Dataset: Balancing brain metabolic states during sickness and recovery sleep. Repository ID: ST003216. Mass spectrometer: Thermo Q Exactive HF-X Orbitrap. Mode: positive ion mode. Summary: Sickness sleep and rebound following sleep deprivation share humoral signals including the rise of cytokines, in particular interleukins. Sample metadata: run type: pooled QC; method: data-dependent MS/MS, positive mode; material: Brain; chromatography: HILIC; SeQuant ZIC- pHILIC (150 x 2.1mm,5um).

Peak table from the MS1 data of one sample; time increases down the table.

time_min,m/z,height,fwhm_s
20.66,85.0759,2.5e6,4
20.66,99.0552,3.7e5,4
20.69,114.0662,6.6e6,7
20.78,111.0916,4.2e6,15
20.78,284.1964,1.1e6,325
20.85,114.0662,7.2e6,5
20.90,113.1073,3.5e6,36
20.90,194.0845,1.6e6,36
20.91,85.0759,3.8e6,4
20.91,112.0868,5.9e5,4
20.91,126.1025,5.1e5,8
20.91,99.0552,5.0e5,4
20.91,76.0392,5.0e5,6
20.91,140.0817,3.5e5,7
20.96,114.0662,7.3e6,5
20.97,85.0760,1.8e6,4
20.97,99.0552,4.3e5,4
21.00,112.0869,4.6e5,4
21.00,110.0713,4.1e5,7
21.15,152.1280,5.7e6,39
21.15,85.0760,2.7e6,4
21.15,76.0393,5.6e5,4
21.15,99.0552,4.8e5,4
21.28,85.0760,1.9e6,4
21.28,112.0869,1.3e6,4
21.28,98.0712,1.1e6,5
21.28,126.1025,9.8e5,5
21.28,110.0712,8.5e5,6
21.28,87.0917,8.2e5,4
21.28,97.0760,6.9e5,4
21.28,99.0552,5.5e5,4
21.28,140.0818,3.9e5,6
21.28,128.1183,3.6e5,4
21.30,114.0662,7.5e6,15
21.34,85.0760,2.2e6,4
21.34,99.0552,5.1e5,4
21.36,239.1388,3.2e6,77
21.39,114.0663,6.7e6,4
21.42,85.0760,2.2e6,4
21.49,125.0709,4.2e6,68
21.49,85.0760,2.6e6,4
21.49,112.0869,8.7e5,4
21.49,110.0713,8.6e5,6
21.49,98.0713,7.7e5,11
21.49,126.1026,6.2e5,4
21.49,97.0760,5.3e5,4
21.76,194.0845,1.7e6,17
21.77,239.1388,3.9e6,28
21.83,85.0760,1.2e6,4
21.92,194.0845,1.6e6,9
22.00,194.0845,1.9e6,4
22.01,85.0760,2.4e6,4
22.01,83.0603,2.0e6,23
22.01,112.0869,4.0e5,4
22.01,126.1025,3.6e5,6
22.12,114.0662,7.7e6,17
22.14,85.0760,1.2e6,4
22.14,98.0713,5.3e5,5
22.20,114.0663,7.4e6,7
22.20,217.1069,2.5e6,408
22.20,194.0845,1.9e6,12
22.26,149.0233,7.5e6,13
22.29,239.1388,4.2e6,33
22.29,194.0844,2.0e6,5
22.35,110.0713,3.6e5,4
22.40,135.1015,5.2e6,261
22.40,130.0498,1.9e6,205
22.51,104.0705,2.5e6,96
22.59,85.0759,1.7e6,4
22.63,239.1388,4.4e6,19
22.63,194.0845,2.1e6,20
22.65,98.0712,1.2e6,7
22.65,85.0760,1.1e6,4
22.65,112.0868,8.9e5,4
22.65,110.0712,6.2e5,5
22.65,126.1025,5.5e5,5
22.65,97.0760,4.4e5,4
22.65,140.0818,3.7e5,4
22.75,124.0969,1.5e6,4
22.78,104.0705,2.8e6,21
22.78,85.0760,2.0e6,4
22.78,126.1025,6.3e5,5
22.82,98.0712,1.2e6,6
22.82,112.0869,8.8e5,4
22.82,110.0713,6.2e5,5
22.82,97.0760,4.2e5,7
22.84,152.1281,5.1e6,7
22.84,239.1387,4.3e6,6
22.84,194.0845,2.3e6,14
22.87,217.1068,2.4e6,4
22.90,114.0662,7.9e6,15
23.00,104.0705,3.0e6,10
23.00,85.0759,9.7e5,4
23.00,112.0868,3.5e5,4
23.06,110.0712,5.7e5,3
23.06,99.0552,4.9e5,6
23.06,76.0392,4.3e5,5
23.06,112.0868,3.7e5,6
23.12,171.1127,3.7e6,121
23.13,239.1387,4.5e6,16
23.15,194.0844,2.6e6,17
23.18,149.0233,7.5e6,35
23.18,135.1015,5.3e6,113
23.19,152.1280,6.9e6,24
23.19,217.1069,2.6e6,78
23.21,104.0705,3.1e6,11
23.27,239.1388,4.7e6,5
23.28,171.1127,3.9e6,6
23.30,194.0845,2.5e6,8
23.30,124.0969,1.6e6,4
23.31,85.0760,7.0e5,4
23.31,98.0712,3.6e5,3
23.34,171.1127,3.9e6,7
23.36,239.1388,4.7e6,7
23.44,114.0662,8.0e6,8
23.44,104.0705,3.4e6,16
23.52,85.0760,3.2e6,3
23.52,126.1025,6.8e5,3
23.52,98.0712,6.3e5,7
23.52,112.0869,5.9e5,3
23.52,87.0916,4.3e5,3
23.52,76.0392,3.9e5,6
23.65,85.0760,2.0e6,3
23.70,239.1388,4.8e6,20
23.71,104.0705,3.8e6,21
23.71,194.0845,3.3e6,25
23.78,194.0844,3.4e6,13
23.80,171.1127,4.2e6,26
23.81,149.0233,7.1e6,58
23.96,118.0862,2.5e6,53
23.97,239.1387,4.5e6,15
23.97,104.0705,3.6e6,17
23.99,85.0760,1.3e6,4
24.03,194.0844,3.3e6,9
24.11,128.1070,7.9e6,4
24.12,85.0760,1.8e6,4
24.15,171.1127,4.3e6,5
24.15,104.0705,4.0e6,4
24.20,114.0662,7.4e6,9
24.21,125.0709,4.2e6,144
24.21,104.0705,4.2e6,7
24.25,114.0662,7.3e6,4
24.25,112.0868,9.2e5,3
24.25,85.0759,8.2e5,3
24.25,126.1025,5.9e5,4
24.25,110.0712,5.8e5,3
24.25,97.0760,4.7e5,3
24.25,87.0916,4.7e5,3
24.37,194.0843,3.8e6,8
24.37,85.0759,5.3e5,4
24.40,114.0661,7.1e6,6
24.45,104.0704,4.4e6,10
24.45,118.0861,3.6e6,32
24.48,194.0844,3.6e6,4
24.49,171.1126,4.4e6,19
24.62,114.0661,6.8e6,8
24.62,239.1386,4.7e6,14
24.62,104.0705,4.5e6,17
24.67,194.0844,3.7e6,11
24.71,114.0661,7.3e6,8
24.71,152.1280,6.9e6,14
24.73,171.1126,4.7e6,14
24.73,118.0861,3.8e6,14
24.73,190.1072,1.7e6,92
24.79,152.1280,7.9e6,24
24.79,86.0599,1.1e6,54
24.82,85.0759,2.3e6,5
24.82,110.0712,4.3e5,6
24.83,149.0232,6.7e6,27
24.87,98.0712,1.1e6,5
24.87,85.0759,9.0e5,4
24.87,112.0868,6.1e5,4
24.87,97.0760,4.2e5,4
24.87,110.0712,4.1e5,4
24.89,114.0661,6.9e6,8
24.99,114.0662,6.9e6,9
24.99,171.1126,4.9e6,20
24.99,104.0705,4.8e6,19
24.99,239.1387,4.7e6,13
24.99,125.0708,4.3e6,34
24.99,118.0861,3.9e6,19
25.01,124.0969,1.4e6,4
25.02,194.0844,4.3e6,24
25.07,112.0869,4.3e5,4
25.07,110.0712,3.6e5,4
25.13,114.0661,6.7e6,4
25.14,85.0759,2.7e6,3
25.14,103.0865,8.4e5,8
25.14,112.0868,6.9e5,3
25.14,126.1024,6.7e5,5
25.14,98.0712,6.6e5,5
25.14,110.0711,6.6e5,4
25.17,104.0705,4.9e6,11
25.19,88.0756,7.8e6,12
25.19,114.0662,7.1e6,6
25.20,194.0844,4.2e6,12
25.24,212.0993,3.5e5,30
25.27,88.0755,7.3e6,4
25.27,98.0712,5.0e5,4
25.27,112.0868,4.7e5,4
